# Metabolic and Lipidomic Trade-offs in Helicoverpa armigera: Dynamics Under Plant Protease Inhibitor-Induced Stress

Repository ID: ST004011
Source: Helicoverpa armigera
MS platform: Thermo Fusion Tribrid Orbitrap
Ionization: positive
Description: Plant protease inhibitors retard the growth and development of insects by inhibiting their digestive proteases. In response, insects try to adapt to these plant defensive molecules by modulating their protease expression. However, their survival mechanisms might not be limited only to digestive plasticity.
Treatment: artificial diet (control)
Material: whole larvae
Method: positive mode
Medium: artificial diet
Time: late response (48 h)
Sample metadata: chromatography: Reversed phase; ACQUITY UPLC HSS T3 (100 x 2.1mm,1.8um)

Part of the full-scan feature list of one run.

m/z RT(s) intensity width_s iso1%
624.4465 314 5.9e4 9 -
479.3493 314 4.9e4 15 -
623.4266 314 4.2e4 11 -
604.3115 314 4.1e4 13 -
368.3156 314 3.7e4 16 -
386.3626 316 1.4e5 15 32
804.6044 316 4.7e4 149 -
357.3151 316 3.7e4 11 -
298.3465 317 3.6e4 15 -
374.3626 319 1.7e5 25 26
553.2559 319 8.8e4 33 47
572.2971 319 7.0e4 11 -
541.3668 321 5.2e5 14 36
411.3037 321 2.3e5 11 25
299.2578 321 1.8e5 27 20
472.4359 321 1.5e5 16 36
340.3571 321 1.2e5 16 27
452.3944 321 1.1e5 25 24
341.3047 321 9.8e4 27 -
416.3733 321 8.2e4 18 25
673.5293 321 4.6e4 134 -
510.3555 321 4.6e4 20 -
791.5923 321 4.4e4 42 -
526.4825 321 4.1e4 27 -
579.3228 323 1.0e5 13 31
335.2554 326 2.8e5 22 22
508.3397 326 1.4e5 20 24
472.3995 326 4.8e4 16 -
484.4359 326 4.8e4 13 -
419.2766 328 9.6e4 13 25
615.4873 328 6.8e4 139 -
408.3682 328 6.2e4 18 -
358.3313 328 5.2e4 20 -
747.5658 328 4.4e4 99 -
330.3000 330 1.2e5 18 -
314.3051 330 7.5e4 11 -
442.3889 330 7.0e4 18 -
643.2927 330 6.9e4 9 41
427.3570 330 5.6e4 9 -
394.2929 330 4.1e4 11 -
372.3107 330 3.8e4 27 -
621.3106 332 2.9e5 11 31
354.3363 332 2.8e5 20 26
376.3184 332 2.5e5 20 23
336.3258 332 1.7e5 22 24
455.3130 332 1.6e5 11 31
398.4355 332 6.4e4 16 -
638.3372 332 6.3e4 13 39
450.3576 332 5.0e4 11 -
681.3977 332 4.3e4 7 39
721.4289 332 4.1e4 11 -
683.5435 334 7.5e5 14 41
450.3917 334 2.8e5 11 27
716.4735 334 7.3e4 13 50
978.6282 334 6.5e4 20 55
369.2399 335 1.7e5 20 26
551.2116 335 8.1e4 20 -
1149.9603 335 5.6e4 18 167
399.2589 335 3.6e4 18 -
331.2841 337 5.2e5 18 20
415.2365 337 2.4e5 24 32
483.2241 337 1.8e5 20 24
745.5142 337 1.8e5 14 45
348.3106 337 6.7e4 20 -
505.2061 337 6.1e4 20 22
262.8880 337 4.6e4 85 -
284.8699 339 6.0e4 82 -
771.5294 339 5.9e4 15 40
490.3503 339 5.7e4 16 25
295.2629 341 3.8e5 13 22
394.3313 341 3.6e5 13 30
709.5590 341 3.4e5 15 44
457.4725 341 2.1e5 15 36
281.2473 341 1.7e5 31 21
357.2996 341 1.4e5 27 25
596.3793 341 1.2e5 13 36
1150.9624 341 9.7e4 18 -
468.3682 341 8.2e4 15 28
735.5748 341 7.9e4 13 -
509.2397 341 3.8e4 31 -
1155.9699 341 3.8e4 14 -
354.2999 341 3.7e4 15 -
263.2367 343 2.7e5 16 24
386.3263 343 1.2e5 13 20
339.2891 343 1.1e5 33 18
515.3729 343 4.6e4 11 -
416.3133 343 4.5e4 16 -
560.4308 344 3.4e5 11 37
554.4414 344 1.5e5 11 38
553.3289 344 1.5e5 16 33
672.5258 344 1.2e5 170 -
225.1484 344 1.1e5 11 -
485.3600 344 1.0e5 13 32
425.3412 344 9.8e4 13 -
559.4105 344 8.9e4 16 22
373.3097 344 8.4e4 15 27
419.3307 344 5.4e4 13 36
546.4149 344 4.2e4 9 -
355.2632 344 3.7e4 13 -
265.2524 344 3.7e4 31 -
445.3674 346 1.8e5 13 33
538.3863 346 1.5e5 18 33
716.5520 346 9.6e4 161 -
559.3369 346 9.4e4 16 41
353.3410 346 9.0e4 18 -
834.5863 346 8.1e4 15 39
812.5441 346 5.6e4 34 -
601.3348 346 5.6e4 15 -
610.4774 346 4.7e4 31 -
723.5524 346 4.4e4 27 -
832.5706 346 4.4e4 31 -
816.5761 346 4.2e4 22 51
470.3838 346 3.8e4 15 -
784.5474 348 7.3e4 11 49
423.3769 352 4.8e4 13 -
421.2536 354 2.2e5 38 -
1023.7629 354 1.4e5 7 80
550.3125 354 1.1e5 22 -
327.3042 354 1.0e5 13 -
281.2262 354 8.7e4 13 -
395.2555 354 8.2e4 15 -
626.4882 354 8.1e4 25 -
441.2523 354 8.0e4 24 -
349.2888 354 7.6e4 13 -
643.4186 354 7.0e4 24 39
339.3043 354 6.2e4 15 -
476.4097 354 6.2e4 13 -
403.2930 354 6.2e4 16 -
544.3376 354 5.8e4 25 -
231.2106 354 4.4e4 24 -
591.1442 354 4.2e4 24 -
530.4055 354 4.0e4 15 -
308.2946 354 4.0e4 25 -
241.1949 354 3.6e4 11 -
458.3994 354 3.6e4 11 -
545.4312 355 8.2e5 13 33
629.4389 355 6.1e5 31 40
417.3086 355 5.4e5 16 21
483.3831 355 4.7e5 15 35
273.2211 355 4.6e5 15 21
645.4338 355 3.9e5 24 42
325.2887 355 2.3e5 13 26
257.2262 355 2.0e5 13 22
447.2691 355 2.0e5 15 22
337.2887 355 1.9e5 15 30
633.4707 355 1.8e5 33 46
395.3671 355 1.6e5 15 32
271.2418 355 1.5e5 15 28
465.3726 355 1.4e5 13 48
341.2836 355 1.4e5 13 31
255.2105 355 1.3e5 13 21
393.3512 355 1.3e5 15 33
355.2992 355 1.3e5 13 36
283.2418 355 1.2e5 13 21
411.3620 355 1.2e5 15 32
559.4468 355 1.2e5 13 -
591.3633 355 1.1e5 15 44
269.2262 355 1.1e5 15 -
297.2574 355 9.3e4 15 -
313.2523 355 8.7e4 11 -
367.2993 355 8.6e4 13 -
593.4780 355 8.6e4 40 47
341.3200 355 8.5e4 13 -
327.2680 355 8.3e4 11 -
295.2418 355 7.8e4 13 -
301.2523 355 7.7e4 13 -
876.8024 355 7.2e4 47 -
287.2367 355 7.2e4 15 -
299.2367 355 7.0e4 13 -
267.2105 355 6.2e4 11 -
523.3988 355 6.2e4 9 -
275.2367 355 5.4e4 15 -
309.2575 355 5.3e4 15 -
343.2993 355 5.2e4 13 -
329.2837 355 5.1e4 9 -
367.3570 355 5.1e4 13 -
560.4421 355 4.9e4 11 -
623.4524 355 4.8e4 11 -
285.2210 355 4.7e4 15 -
259.2055 355 4.4e4 15 -
665.4969 355 4.4e4 16 -
296.2298 355 4.3e4 53 -
656.4978 355 4.0e4 11 -
363.3044 355 4.0e4 13 -
243.2105 355 3.8e4 15 -
489.3569 355 3.8e4 29 -
259.2418 355 3.7e4 13 -
359.2943 355 3.6e4 11 -
285.2574 355 3.6e4 11 -
488.3110 357 2.1e5 13 -
365.3201 357 9.8e4 13 29
423.3487 357 8.8e4 13 -
611.4887 357 6.6e4 24 36
523.4017 357 5.5e4 15 -
647.4511 357 5.4e4 31 52
423.3402 357 4.0e4 11 -
433.2827 357 3.9e4 16 -
546.4517 359 7.1e5 20 37
395.3266 359 6.1e5 15 25
323.2731 359 1.1e5 13 -
628.5149 359 1.1e5 33 41
510.2932 359 9.9e4 13 -
651.4210 359 9.4e4 29 42
532.4361 359 7.6e4 22 -
311.2730 359 7.1e4 13 -
667.4160 359 6.9e4 16 33
379.3357 359 6.7e4 13 -
353.3199 359 6.7e4 15 -
298.2738 359 6.2e4 22 -
229.1949 359 6.1e4 13 -
422.2571 359 5.9e4 22 -
455.1691 359 5.7e4 16 -
261.2211 359 5.4e4 16 -
523.1572 359 4.7e4 24 -
303.2889 359 4.7e4 11 -
314.3051 359 4.4e4 13 -
381.3104 359 3.8e4 20 -
626.5008 361 1.8e5 45 42
733.6246 361 1.6e5 11 51
311.1851 361 9.3e4 45 -
534.4158 361 4.6e4 11 -
668.5098 361 4.6e4 31 -
625.3648 361 3.9e4 14 -
562.4831 364 7.7e5 13 39
408.3083 364 5.6e5 16 26
468.3448 364 4.3e5 14 26
1008.6598 364 1.2e5 9 50
490.3268 364 8.5e4 11 -
1030.6420 364 7.4e4 9 43
266.1724 364 4.9e4 13 -
512.3087 364 4.3e4 11 -
730.4895 366 2.1e5 11 43
631.4557 366 1.6e5 38 -
874.7865 366 5.3e4 44 -
492.3449 368 6.0e4 13 -
414.3035 370 6.6e5 20 24
510.3919 370 1.0e5 14 29
735.4449 370 9.3e4 13 50
877.8058 370 4.3e4 42 -
436.2855 372 2.4e5 20 24
652.5148 372 6.0e4 29 40
395.3993 372 4.0e4 23 -
645.4133 372 3.9e4 34 -
386.3990 374 1.5e5 14 29
615.4602 374 4.5e4 31 43
555.3090 375 4.9e4 16 43
409.4149 379 7.0e5 23 26
372.3468 379 1.2e5 14 21
394.3288 379 8.3e4 13 -
469.4725 379 5.1e4 20 34
635.4868 379 4.3e4 27 -
382.3313 379 3.8e4 14 -
368.4247 379 3.8e4 16 -
411.3078 381 7.1e4 18 23
440.3190 381 3.8e4 20 -
387.3036 383 4.6e4 11 -
421.3462 384 6.6e5 13 30
544.4358 384 3.2e5 13 28
439.3567 384 2.9e5 13 32
537.3339 384 2.4e5 13 37
543.4154 384 1.8e5 14 35
517.3668 384 9.2e4 13 30
442.4252 384 8.5e4 29 -
310.3101 384 7.2e4 16 -
546.4153 384 5.7e4 13 32
551.3705 384 5.2e4 11 38
409.3462 384 5.1e4 11 -
530.4202 384 4.2e4 13 -
339.3043 384 3.8e4 11 -
518.3144 386 2.3e5 15 26
409.2921 386 2.2e5 16 28
362.3026 386 4.9e4 13 -
395.2765 386 4.8e4 16 -
340.3934 386 3.9e4 18 -
455.3341 388 1.5e5 11 -
430.3636 388 1.2e5 15 20
431.3840 388 1.2e5 15 34
424.2821 388 9.1e4 13 25
266.1723 388 4.8e4 13 -
453.3296 390 7.8e4 13 32
367.2816 390 5.7e4 11 -
686.4627 390 5.6e4 11 43
435.4306 390 5.4e4 18 -
451.4004 390 4.2e4 16 -
492.8840 392 4.5e4 58 -
560.4673 393 1.3e5 11 39
424.8965 393 7.7e4 62 -
537.3913 395 5.1e5 11 35
543.3826 395 4.8e5 13 31
581.3385 395 1.3e5 13 40
553.3653 395 9.9e4 13 42
559.4469 395 8.2e4 11 29
328.3208 397 3.0e5 13 23
413.3194 397 1.6e5 15 26
412.4147 397 4.7e4 17 -
350.3027 397 4.6e4 17 -
621.4362 397 4.2e4 17 44
525.3723 397 4.2e4 15 31
702.8636 397 4.1e4 49 -
334.3101 397 3.8e4 27 -
654.3321 397 3.6e4 47 42
325.3098 399 9.6e4 18 18
980.6438 399 7.1e4 53 -
624.8473 399 5.0e4 58 -
637.3055 399 4.7e4 11 -
692.8347 399 3.7e4 46 -
351.3254 401 1.2e5 15 21
423.4670 403 5.6e5 15 32
456.4047 408 6.2e5 16 28
579.2702 408 9.9e4 22 26
647.2578 408 9.2e4 16 34
432.3583 408 9.1e4 18 34
429.4048 408 6.1e4 46 -
715.2453 408 5.8e4 13 -
478.4100 408 4.3e4 7 -
471.3081 410 3.0e5 13 23
511.2827 410 2.0e5 22 30
828.5623 410 5.7e4 9 52
381.3359 410 3.7e4 24 -
492.3656 410 3.7e4 20 -
415.3416 412 7.4e5 13 26
450.3788 412 5.2e5 13 25
814.5600 412 3.3e5 20 48
523.3217 412 3.3e5 13 26
812.5435 412 3.1e5 34 -
433.3522 412 2.5e5 13 27
614.4474 412 1.3e5 27 -
836.5418 412 1.3e5 13 49
523.3597 412 1.2e5 15 -
549.3763 412 9.4e4 13 -
1044.6570 412 9.4e4 13 56
632.4581 412 9.2e4 27 -
373.2322 412 8.4e4 24 -
409.3309 412 6.6e4 18 -
470.3839 412 5.8e4 15 -
518.4047 412 4.4e4 16 -
643.4187 412 3.9e4 24 -
431.3132 412 3.9e4 16 -
284.2945 414 4.6e5 16 24
396.3470 414 1.9e5 15 25
440.3109 414 1.7e5 11 28
573.4513 414 1.4e5 29 53
1022.6752 414 1.3e5 13 61
653.4370 414 9.4e4 15 41
689.4966 414 9.4e4 24 48
418.3290 414 6.4e4 11 -
537.2984 414 6.1e4 24 -
835.5290 414 5.9e4 24 -
635.4865 414 5.9e4 25 41
630.4578 414 5.5e4 11 -
637.4423 414 5.4e4 25 53
545.3419 414 5.0e4 13 -
635.4127 414 4.9e4 15 -
680.5088 414 4.8e4 22 -
480.3449 414 4.6e4 16 -
640.4789 414 4.2e4 18 -
453.2953 414 4.0e4 11 -
655.4529 414 3.9e4 24 -
595.4936 414 3.9e4 36 -
608.4883 415 3.6e5 33 -
923.5047 415 2.6e5 42 52
940.5310 415 1.1e5 40 44
609.4729 415 9.3e4 16 36
557.4564 415 6.0e4 22 37
428.3733 415 5.8e4 18 -
634.4470 415 5.4e4 15 60
967.4687 415 4.4e4 29 61
500.4671 417 6.8e5 15 35
613.4438 417 3.8e5 27 -
591.4618 417 3.3e5 20 35
626.4996 417 2.9e5 27 36
631.4547 417 2.7e5 27 -
430.9135 417 2.2e5 67 -
635.4262 417 1.6e5 24 35
813.5470 417 1.4e5 34 -
362.9260 417 1.4e5 64 -
498.9009 417 1.1e5 64 -
312.3258 417 1.1e5 18 15
542.3215 417 9.1e4 24 -
616.4633 417 9.0e4 27 -
703.5252 417 8.6e4 18 40
428.3845 417 8.5e4 58 27
306.8517 417 8.2e4 20 -
566.8885 417 8.0e4 64 -
603.3504 417 7.9e4 16 -
556.8597 417 7.8e4 55 -
339.1540 417 7.3e4 16 -
671.3378 417 6.8e4 7 -
725.5075 417 6.8e4 11 -
417.3084 417 6.7e4 16 -
945.4866 417 6.6e4 44 69
328.8337 417 6.6e4 27 -
544.4207 417 6.6e4 15 -
684.5411 417 5.8e4 24 48
652.4782 417 5.7e4 44 -
647.4495 417 5.7e4 25 -
352.8972 417 5.4e4 71 -
981.6468 417 4.7e4 44 -
622.4667 417 4.6e4 22 -
521.3433 417 4.6e4 49 -
